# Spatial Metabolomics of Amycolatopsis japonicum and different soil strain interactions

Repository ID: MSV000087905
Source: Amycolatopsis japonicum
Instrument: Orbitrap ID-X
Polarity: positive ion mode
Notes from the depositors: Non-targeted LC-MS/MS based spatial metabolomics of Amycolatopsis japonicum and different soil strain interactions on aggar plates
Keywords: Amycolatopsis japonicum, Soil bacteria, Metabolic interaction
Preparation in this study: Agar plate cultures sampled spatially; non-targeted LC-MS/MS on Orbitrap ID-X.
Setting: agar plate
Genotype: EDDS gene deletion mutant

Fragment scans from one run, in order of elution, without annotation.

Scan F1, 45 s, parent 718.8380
  90.977 (1312)
  106.951 (2003)
  122.924 (898)
  124.923 (953)
  158.964 (1472)
  174.938 (3008)
  226.952 (3911)
  242.925 (9999)
  378.900 (2141)
  446.888 (785)

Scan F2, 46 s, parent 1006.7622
  122.924 (9999)
  124.922 (2196)
  190.912 (2405)
  206.886 (1839)
  242.926 (6406)
  258.900 (3935)
  274.874 (1983)
  276.873 (1811)
  378.900 (2544)
  446.889 (2602)

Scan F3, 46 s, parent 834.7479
  122.924 (9999)
  190.912 (3493)
  206.886 (1277)
  242.925 (2417)
  258.899 (6313)
  274.873 (3921)
  394.874 (1910)
  410.848 (1327)
  462.861 (1172)
  478.835 (1158)

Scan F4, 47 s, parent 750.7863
  122.924 (9999)
  124.922 (1142)
  190.912 (2398)
  212.852 (2066)
  234.989 (4458)
  242.926 (2863)
  258.900 (4709)
  274.874 (1150)
  394.877 (1121)
  604.099 (4458)

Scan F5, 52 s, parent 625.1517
  137.046 (727)
  155.031 (415)
  287.074 (4726)
  305.085 (487)
  419.116 (9999)
  437.126 (1501)
  625.157 (2014)

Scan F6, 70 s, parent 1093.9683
  145.032 (3095)
  163.042 (5590)
  255.925 (7587)
  313.932 (7992)
  411.909 (4704)
  412.916 (3154)
  475.966 (9179)
  540.024 (8598)
  573.944 (9999)
  638.003 (8295)

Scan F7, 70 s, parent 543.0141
  95.010 (619)
  113.003 (460)
  120.966 (9999)
  145.032 (1719)
  163.042 (892)
  185.025 (2053)
  236.942 (815)
  254.954 (426)
  283.001 (5551)
  380.966 (418)

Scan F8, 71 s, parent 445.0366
  70.065 (1371)
  113.004 (796)
  120.967 (9999)
  130.051 (648)
  145.032 (628)
  163.043 (975)
  185.026 (2190)
  255.980 (749)
  283.004 (3413)
  343.006 (1643)

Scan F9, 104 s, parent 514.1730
  181.018 (566)
  186.008 (1543)
  240.055 (9999)
  241.063 (3928)
  259.074 (978)
  285.054 (954)
  427.164 (1048)

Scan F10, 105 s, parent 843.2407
  259.109 (947)
  293.099 (3332)
  376.137 (3100)
  404.131 (4301)
  474.113 (839)
  487.172 (919)
  502.109 (3510)
  565.201 (9999)
  663.178 (747)
  745.257 (777)

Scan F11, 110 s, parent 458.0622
  210.047 (9999)
  220.031 (2191)
  250.042 (6703)
  252.057 (2213)
  266.037 (2296)
  284.048 (2739)
  294.032 (3222)
  296.048 (1830)
  312.043 (3906)
  340.038 (3630)

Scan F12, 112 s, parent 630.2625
  118.086 (1006)
  184.060 (583)
  184.097 (606)
  201.086 (1271)
  219.098 (633)
  247.128 (3925)
  272.160 (1210)
  300.154 (612)
  318.123 (440)
  318.166 (9999)

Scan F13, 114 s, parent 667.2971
  150.058 (3076)
  184.061 (1251)
  201.087 (1471)
  219.098 (1505)
  247.129 (2844)
  256.129 (1722)
  272.161 (798)
  279.102 (3476)
  318.167 (8173)
  350.139 (9999)

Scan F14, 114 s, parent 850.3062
  118.086 (999)
  184.061 (563)
  201.087 (866)
  219.098 (991)
  237.123 (602)
  247.128 (3576)
  272.161 (1660)
  283.128 (427)
  318.123 (418)
  318.166 (9999)

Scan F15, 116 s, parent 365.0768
  70.065 (475)
  158.998 (489)
  178.987 (581)
  199.029 (1509)
  215.024 (852)
  229.040 (804)
  243.019 (1221)
  247.050 (9999)
  273.030 (1009)
  291.041 (892)

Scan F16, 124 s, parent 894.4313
  193.853 (808)
  226.119 (1258)
  226.156 (1644)
  283.139 (1016)
  354.181 (997)
  433.219 (1562)
  451.235 (1499)
  501.229 (1147)
  839.609 (972)
  894.433 (9999)

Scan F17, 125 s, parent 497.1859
  70.065 (504)
  215.230 (403)
  323.125 (1396)
  452.167 (1564)
  497.190 (9999)

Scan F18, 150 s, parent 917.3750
  213.087 (1798)
  328.114 (9999)
  399.188 (2491)
  427.184 (3779)
  443.139 (4040)
  574.237 (5634)
  671.255 (2080)
  689.265 (1531)
  770.321 (5009)
  917.376 (2968)

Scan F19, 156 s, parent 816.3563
  147.077 (991)
  244.131 (9999)
  244.155 (854)
  270.109 (625)
  383.161 (636)
  479.231 (701)
  497.239 (806)
  555.230 (1636)
  573.241 (1836)
  816.362 (1543)

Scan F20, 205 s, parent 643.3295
  171.113 (1207)
  181.097 (599)
  199.108 (2075)
  217.082 (495)
  229.129 (624)
  229.155 (9999)
  340.188 (695)
  409.246 (771)
  415.186 (758)
  427.256 (1363)

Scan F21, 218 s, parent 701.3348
  84.045 (1629)
  86.097 (9999)
  102.056 (2108)
  197.131 (1289)
  213.091 (812)
  241.086 (3396)
  370.131 (5410)
  455.222 (3161)
  483.217 (4758)
  582.287 (1134)

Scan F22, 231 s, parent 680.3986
  86.097 (1390)
  107.143 (550)
  208.888 (545)
  217.120 (2805)
  229.153 (749)
  296.162 (867)
  314.174 (9999)
  419.229 (529)
  427.259 (745)
  448.947 (518)

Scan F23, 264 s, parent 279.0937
  71.882 (520)
  89.932 (539)
  149.024 (2214)
  173.789 (549)
  177.971 (486)
  219.059 (9999)
  219.079 (617)
  279.096 (7592)

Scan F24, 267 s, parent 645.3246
  129.102 (1286)
  279.134 (9999)
  339.202 (1041)

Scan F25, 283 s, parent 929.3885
  185.093 (1802)
  213.087 (3784)
  245.114 (9999)
  276.058 (1116)
  332.162 (1434)
  360.152 (1686)
  475.184 (8061)
  719.292 (1531)
  722.856 (1052)
  887.156 (1019)

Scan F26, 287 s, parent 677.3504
  84.044 (459)
  136.076 (2490)
  201.123 (2472)
  229.119 (1242)
  229.155 (9999)
  286.141 (2468)
  291.696 (492)
  423.855 (493)
  627.839 (462)
  667.118 (483)

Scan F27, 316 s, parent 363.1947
  62.027 (485)
  98.060 (868)
  144.067 (9999)
  168.139 (1597)
  186.149 (818)
  189.151 (537)
  202.128 (2167)
  220.138 (848)
  249.224 (629)

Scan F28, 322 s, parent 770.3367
  183.149 (2849)
  320.125 (2462)
  326.172 (9999)
  504.970 (1037)
  530.260 (2047)
  614.346 (1045)
  654.152 (1207)

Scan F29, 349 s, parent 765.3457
  86.096 (931)
  185.092 (976)
  201.123 (723)
  213.064 (560)
  213.087 (9999)
  298.177 (2810)
  326.171 (1052)
  487.182 (2334)
  491.249 (1527)
  572.271 (1698)

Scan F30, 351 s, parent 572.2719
  83.016 (479)
  86.096 (2480)
  131.176 (472)
  188.071 (1093)
  205.099 (666)
  226.179 (490)
  229.155 (1428)
  302.151 (9999)
  403.198 (572)
  498.918 (501)

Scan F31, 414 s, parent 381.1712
  98.057 (686)
  128.987 (9999)
  143.975 (696)
  174.010 (1244)
  176.001 (690)
  181.111 (668)
  210.045 (1308)
  227.048 (637)
  299.106 (729)
  353.177 (785)

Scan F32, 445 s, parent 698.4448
  84.045 (6152)
  101.072 (7992)
  183.116 (4011)
  198.188 (2859)
  226.184 (6108)
  228.138 (7577)
  229.122 (2863)
  354.245 (9999)
  356.199 (2641)
  453.316 (3542)

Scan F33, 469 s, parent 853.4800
  176.890 (449)
  433.277 (483)
  539.663 (525)
  561.333 (586)
  590.309 (461)
  607.344 (2339)
  660.408 (1549)
  706.412 (1764)
  737.565 (568)
  853.481 (9999)

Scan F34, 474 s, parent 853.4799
  118.860 (265)
  131.008 (393)
  156.196 (336)
  216.794 (411)
  250.294 (377)
  607.345 (1914)
  660.406 (2423)
  706.411 (2602)
  825.984 (471)
  853.481 (9999)

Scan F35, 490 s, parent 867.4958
  94.081 (258)
  494.499 (638)
  537.119 (700)
  621.359 (1842)
  674.417 (1827)
  720.428 (3393)
  867.496 (9999)

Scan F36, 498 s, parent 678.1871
  268.893 (709)
  299.259 (9999)
  305.900 (6884)
  306.908 (6049)
  319.918 (536)
  323.911 (1730)
  361.926 (4934)
  379.936 (1153)
  530.114 (595)
  586.143 (852)

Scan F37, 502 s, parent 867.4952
  376.223 (275)
  447.295 (726)
  493.299 (280)
  514.266 (381)
  575.356 (432)
  621.360 (2120)
  674.422 (1924)
  702.415 (285)
  720.426 (2737)
  867.495 (9999)

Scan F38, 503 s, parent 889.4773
  101.139 (465)
  125.838 (654)
  669.694 (945)
  674.423 (1662)
  863.630 (1083)
  889.479 (9999)

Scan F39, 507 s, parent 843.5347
  101.071 (6196)
  197.130 (2176)
  226.182 (5004)
  242.152 (2494)
  354.242 (9999)
  368.257 (2693)
  370.212 (2593)
  467.328 (6186)
  595.387 (3300)
  694.456 (2534)

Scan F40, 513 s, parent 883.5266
  461.312 (452)
  498.276 (405)
  589.374 (655)
  688.436 (1295)
  865.515 (9999)
  883.516 (8036)

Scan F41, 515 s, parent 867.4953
  345.740 (1204)
  447.293 (2250)
  500.283 (2388)
  514.263 (1945)
  575.352 (1933)
  589.368 (1394)
  621.359 (8274)
  674.422 (7163)
  688.431 (1420)
  720.425 (9999)

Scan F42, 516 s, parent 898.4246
  95.892 (1178)
  99.862 (1354)
  119.135 (1630)
  122.005 (1357)
  135.898 (1793)
  349.717 (2511)
  866.525 (9999)
  880.534 (8953)

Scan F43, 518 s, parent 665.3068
  98.984 (969)
  155.010 (1944)
  339.289 (3134)
  340.293 (9999)

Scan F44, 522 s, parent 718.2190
  95.086 (676)
  305.905 (4804)
  306.912 (5395)
  319.920 (1022)
  323.914 (2981)
  324.924 (2148)
  339.295 (9999)
  361.932 (5190)
  379.942 (1393)
  626.184 (1528)

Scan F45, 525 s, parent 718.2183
  305.904 (3947)
  306.912 (4597)
  323.915 (3325)
  324.922 (1865)
  339.295 (9999)
  361.931 (5053)
  379.942 (1913)
  435.961 (605)
  490.183 (618)
  626.181 (1391)

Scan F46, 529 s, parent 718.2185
  267.888 (846)
  305.906 (6078)
  306.914 (6908)
  323.917 (2314)
  324.924 (1276)
  339.297 (9999)
  361.934 (5839)
  379.944 (1616)
  472.174 (848)
  626.184 (1159)

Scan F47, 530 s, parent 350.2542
  87.062 (2522)
  91.021 (1838)
  105.073 (4404)
  107.052 (856)
  109.031 (1470)
  115.094 (9037)
  133.104 (9999)
  135.084 (2376)
  143.089 (7416)
  171.120 (9418)

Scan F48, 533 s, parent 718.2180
  267.888 (750)
  305.907 (5703)
  306.914 (6601)
  319.920 (657)
  323.918 (1632)
  339.297 (9999)
  361.933 (5000)
  379.944 (1460)
  472.176 (655)
  626.183 (1070)

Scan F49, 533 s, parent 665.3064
  81.069 (402)
  98.984 (846)
  155.010 (2015)
  291.002 (441)
  339.289 (3488)
  340.246 (428)
  340.293 (9999)

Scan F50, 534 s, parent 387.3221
  70.065 (3879)
  115.087 (9999)
  116.071 (1197)

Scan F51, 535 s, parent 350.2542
  87.062 (1719)
  91.021 (1601)
  105.073 (4936)
  107.052 (555)
  109.031 (1725)
  115.094 (7655)
  133.104 (8886)
  135.083 (2156)
  143.089 (5283)
  171.120 (9999)

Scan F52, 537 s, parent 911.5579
  114.045 (407)
  150.863 (450)
  278.748 (620)
  301.223 (574)
  337.803 (687)
  454.345 (585)
  579.340 (732)
  879.540 (2663)
  893.553 (9999)
  911.564 (9833)

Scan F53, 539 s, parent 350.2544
  87.062 (2734)
  91.021 (1606)
  105.073 (4345)
  109.031 (1406)
  115.094 (7319)
  117.073 (762)
  133.104 (8261)
  135.084 (2276)
  143.089 (5966)
  171.120 (9999)

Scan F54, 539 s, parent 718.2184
  288.900 (768)
  305.904 (5717)
  306.912 (6171)
  323.915 (1557)
  324.918 (784)
  339.295 (9999)
  361.931 (4301)
  379.942 (1727)
  435.966 (652)
  626.181 (1017)

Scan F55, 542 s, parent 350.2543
  87.062 (1938)
  91.021 (1943)
  105.073 (4680)
  107.052 (762)
  109.031 (1377)
  115.094 (6957)
  133.104 (9521)
  135.084 (1821)
  143.089 (6035)
  171.120 (9999)

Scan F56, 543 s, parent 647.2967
  88.934 (495)
  121.102 (469)
  151.957 (431)
  155.010 (1359)
  295.916 (552)
  335.136 (1354)
  339.289 (9999)
  534.901 (573)

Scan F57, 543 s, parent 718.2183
  89.061 (1440)
  133.088 (1105)
  305.906 (4480)
  306.914 (6303)
  323.917 (4057)
  324.925 (2058)
  339.297 (9999)
  361.934 (5102)
  379.945 (2104)
  626.187 (1385)

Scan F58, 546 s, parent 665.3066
  81.070 (409)
  98.984 (665)
  155.010 (1767)
  229.047 (471)
  339.289 (3086)
  340.293 (9999)

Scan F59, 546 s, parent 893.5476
  109.146 (1150)
  170.941 (1527)
  216.256 (1471)
  229.125 (1561)
  263.165 (1579)
  314.352 (2158)
  475.319 (2954)
  649.390 (7748)
  702.453 (6064)
  748.455 (9999)

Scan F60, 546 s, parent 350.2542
  87.062 (2712)
  91.021 (1722)
  105.073 (4743)
  109.031 (1974)
  115.094 (8427)
  133.104 (9936)
  135.084 (2242)
  143.089 (6000)
  156.121 (882)
  171.120 (9999)

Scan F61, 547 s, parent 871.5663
  101.071 (7470)
  197.130 (4267)
  240.198 (3989)
  242.152 (5454)
  254.213 (4987)
  368.257 (6996)
  370.211 (6308)
  382.273 (9999)
  481.343 (3711)
  495.359 (4397)

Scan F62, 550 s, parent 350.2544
  91.021 (585)
  105.073 (4460)
  107.052 (612)
  109.031 (1704)
  115.094 (1169)
  133.104 (9999)
  135.083 (1697)
  143.089 (4763)
  156.120 (843)
  171.120 (7314)

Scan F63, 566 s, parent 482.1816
  89.060 (9999)
  133.087 (5776)
  177.113 (1575)
  183.176 (1473)
  195.124 (421)
  239.150 (893)
  271.985 (543)
  283.178 (5590)
  283.209 (432)
  341.303 (525)

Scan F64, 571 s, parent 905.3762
  176.993 (2012)
  195.003 (557)
  203.053 (1042)
  265.009 (1222)
  357.056 (9999)
  365.105 (453)
  519.109 (1742)
  589.325 (964)
  743.325 (6747)
  905.372 (473)

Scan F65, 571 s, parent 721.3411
  98.978 (945)
  98.986 (6581)
  109.031 (928)
  127.041 (503)
  163.063 (768)
  173.025 (4167)
  261.043 (5151)
  335.032 (678)
  335.082 (9999)
  369.272 (887)

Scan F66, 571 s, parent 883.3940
  98.984 (3755)
  109.028 (452)
  173.021 (2986)
  261.037 (4895)
  335.073 (9999)
  369.264 (802)

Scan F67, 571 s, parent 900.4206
  98.985 (2124)
  109.029 (489)
  135.058 (652)
  173.022 (1472)
  261.039 (3349)
  262.024 (695)
  276.739 (643)
  335.076 (9999)
  335.113 (893)

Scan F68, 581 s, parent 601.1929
  89.060 (5781)
  133.087 (2834)
  255.003 (859)
  270.953 (905)
  286.992 (1100)
  334.969 (2162)
  372.988 (1140)
  390.997 (9999)
  421.177 (2807)
  601.198 (1570)

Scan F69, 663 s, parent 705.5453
  87.046 (961)
  89.054 (1488)
  89.061 (9999)
  90.065 (2571)
  133.089 (5698)
  134.092 (2252)
  135.094 (1139)
  177.116 (1040)
  505.324 (1521)
  506.327 (1427)

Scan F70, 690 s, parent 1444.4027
  149.045 (2824)
  281.051 (2717)
  285.010 (5800)
  299.062 (6103)
  355.070 (9999)
  356.070 (4965)
  357.069 (2749)
  359.029 (6059)
  360.030 (2788)
  429.090 (2956)

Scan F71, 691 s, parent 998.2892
  149.045 (2225)
  281.052 (2541)
  285.010 (4748)
  299.062 (4624)
  355.070 (9999)
  356.071 (6030)
  359.028 (5165)
  360.028 (3088)
  371.101 (2946)
  429.089 (2411)

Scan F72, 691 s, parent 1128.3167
  149.045 (3613)
  221.085 (5043)
  225.043 (3283)
  239.095 (4238)
  281.052 (3781)
  285.010 (3020)
  299.062 (9999)
  355.070 (9896)
  359.029 (6498)
  429.090 (6059)

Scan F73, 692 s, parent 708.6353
  89.054 (1478)
  89.061 (9999)
  133.089 (7055)
  177.116 (1336)
  327.209 (7957)
  439.214 (1493)
  495.278 (3760)
  551.341 (2056)
  607.406 (1684)
  708.628 (1471)

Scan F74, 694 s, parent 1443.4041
  225.043 (2292)
  281.051 (2364)
  285.009 (5429)
  299.062 (4502)
  355.069 (9999)
  356.069 (2934)
  357.066 (2297)
  359.028 (6005)
  360.028 (2262)
  429.088 (2873)

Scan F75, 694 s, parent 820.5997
  89.060 (9999)
  131.071 (581)
  133.087 (8905)
  175.097 (557)
  177.113 (2241)
  221.140 (613)
  635.390 (2707)
  752.537 (525)
  820.607 (1714)

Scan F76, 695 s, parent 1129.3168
  149.045 (4460)
  221.085 (6059)
  225.043 (4592)
  239.096 (4951)
  281.052 (3711)
  299.062 (7485)
  355.071 (9999)
  356.071 (4057)
  359.029 (5048)
  429.090 (4719)

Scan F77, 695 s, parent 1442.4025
  149.044 (1767)
  268.979 (1117)
  281.052 (1927)
  285.010 (4016)
  299.062 (4140)
  341.017 (1780)
  355.070 (9999)
  359.028 (5385)
  371.101 (1806)
  429.089 (3266)

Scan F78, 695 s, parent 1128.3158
  149.045 (3838)
  221.085 (5444)
  225.043 (2917)
  239.096 (3964)
  281.052 (3156)
  285.010 (2107)
  299.063 (6635)
  355.070 (9999)
  359.029 (5273)
  429.090 (5502)

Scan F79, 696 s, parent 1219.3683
  281.052 (2514)
  285.011 (4899)
  299.063 (4582)
  355.070 (9999)
  356.070 (3134)
  357.069 (2785)
  359.029 (6113)
  360.030 (2910)
  371.104 (2394)
  429.090 (2973)

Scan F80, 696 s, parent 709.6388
  89.061 (9999)
  133.088 (6606)
  134.091 (1423)
  327.207 (4953)
  328.211 (2462)
  495.275 (1348)
  496.277 (3098)
  552.342 (2095)
  608.409 (1551)
  664.469 (1399)

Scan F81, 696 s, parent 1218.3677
  149.045 (1366)
  268.979 (910)
  281.052 (1999)
  285.010 (3081)
  299.062 (2812)
  341.018 (1789)
  355.070 (9999)
  359.029 (4221)
  371.101 (1593)
  429.091 (2556)

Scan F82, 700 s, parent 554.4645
  87.045 (749)
  89.060 (9999)
  103.040 (1081)
  133.087 (6469)
  177.113 (1312)
  211.208 (762)
  239.151 (559)
  283.178 (524)
  327.204 (5580)
  554.465 (429)

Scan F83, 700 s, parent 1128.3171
  149.045 (4279)
  221.085 (5063)
  225.044 (3896)
  239.095 (4274)
  281.052 (2793)
  285.010 (2289)
  299.063 (6777)
  355.070 (9999)
  359.029 (5439)
  429.090 (5947)

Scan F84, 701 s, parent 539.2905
  89.060 (751)
  281.296 (1981)
  282.280 (4028)
  282.303 (1448)
  283.284 (9999)
  284.286 (6513)
  299.307 (1664)
  300.310 (3674)
  301.313 (1969)
  539.292 (9633)

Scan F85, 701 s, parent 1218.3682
  149.045 (1744)
  268.978 (1366)
  281.052 (1941)
  285.011 (3296)
  299.062 (3994)
  341.018 (1639)
  355.071 (9999)
  359.029 (5981)
  371.103 (2881)
  429.089 (3064)

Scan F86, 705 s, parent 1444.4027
  149.045 (3049)
  281.052 (2369)
  285.011 (5507)
  299.063 (5820)
  341.018 (2191)
  355.070 (9999)
  356.071 (3420)
  357.068 (1963)
  359.029 (5659)
  429.090 (3532)

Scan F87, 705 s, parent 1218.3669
  149.045 (1883)
  281.053 (2512)
  285.011 (5190)
  299.063 (3725)
  355.070 (9999)
  356.070 (4538)
  359.029 (5151)
  360.031 (1484)
  371.101 (2440)
  429.089 (2837)

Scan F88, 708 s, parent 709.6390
  89.061 (9999)
  133.088 (6689)
  327.207 (5058)
  328.210 (2651)
  440.213 (1769)
  495.277 (2990)
  496.278 (6454)
  552.342 (3474)
  608.406 (3847)
  664.470 (2946)

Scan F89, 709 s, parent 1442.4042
  149.045 (1965)
  268.978 (1609)
  281.051 (1931)
  285.010 (4423)
  299.062 (4428)
  341.018 (1993)
  355.070 (9999)
  359.028 (5063)
  371.101 (2049)
  429.089 (3437)

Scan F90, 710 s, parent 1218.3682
  149.045 (2031)
  281.052 (1644)
  285.011 (3867)
  299.063 (4179)
  355.070 (9999)
  356.071 (2671)
  357.069 (1994)
  359.029 (5131)
  360.030 (1634)
  429.090 (2517)

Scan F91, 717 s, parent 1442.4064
  149.044 (2391)
  281.051 (2114)
  285.010 (4824)
  299.062 (4682)
  341.017 (2479)
  355.070 (9999)
  356.070 (3435)
  359.028 (6039)
  360.028 (1772)
  429.089 (2949)

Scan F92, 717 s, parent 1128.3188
  149.045 (5336)
  221.085 (6840)
  225.043 (4931)
  239.095 (5517)
  281.052 (4116)
  299.063 (6972)
  355.070 (9999)
  356.071 (4065)
  359.029 (6308)
  429.090 (5444)

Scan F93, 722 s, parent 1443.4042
  149.045 (2741)
  268.978 (2379)
  281.052 (2654)
  285.010 (5463)
  299.062 (5551)
  355.070 (9999)
  356.070 (3842)
  359.028 (6357)
  360.028 (2395)
  429.089 (3679)

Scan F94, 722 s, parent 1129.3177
  149.045 (6327)
  221.085 (7050)
  225.043 (5078)
  239.095 (5961)
  299.062 (7865)
  355.070 (9999)
  356.071 (4426)
  357.068 (4030)
  359.029 (5663)
  429.089 (4585)

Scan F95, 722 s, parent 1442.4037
  149.045 (1958)
  268.979 (1774)
  281.051 (2030)
  285.010 (4326)
  299.062 (4433)
  341.018 (1792)
  355.070 (9999)
  359.028 (5312)
  371.101 (2053)
  429.089 (3337)

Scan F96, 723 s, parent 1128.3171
  149.044 (3947)
  221.084 (5839)
  225.043 (3462)
  239.095 (4821)
  281.051 (3239)
  285.010 (2488)
  299.062 (7280)
  355.070 (9999)
  359.028 (6152)
  429.089 (5771)

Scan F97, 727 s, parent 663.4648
  89.060 (132)
  383.144 (593)
  439.207 (1332)
  495.270 (2773)
  551.334 (1201)
  607.397 (657)
  663.471 (9999)

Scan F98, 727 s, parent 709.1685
  89.061 (7523)
  133.088 (4301)
  327.206 (3317)
  439.212 (4720)
  495.275 (6696)
  496.278 (9999)
  551.341 (3862)
  552.340 (6605)
  608.405 (6645)
  664.468 (5499)

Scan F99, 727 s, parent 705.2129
  89.061 (4118)
  91.059 (4182)
  223.068 (4621)
  355.076 (6078)
  356.077 (8759)
  357.074 (9999)
  358.074 (8603)
  360.035 (4069)
  361.033 (4877)
  432.096 (4023)

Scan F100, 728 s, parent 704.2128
  89.061 (9999)
  91.059 (2820)
  133.088 (5439)
  223.068 (3117)
  299.068 (3254)
  355.076 (5663)
  356.076 (3420)
  357.074 (6772)
  359.035 (3198)
  361.033 (4152)
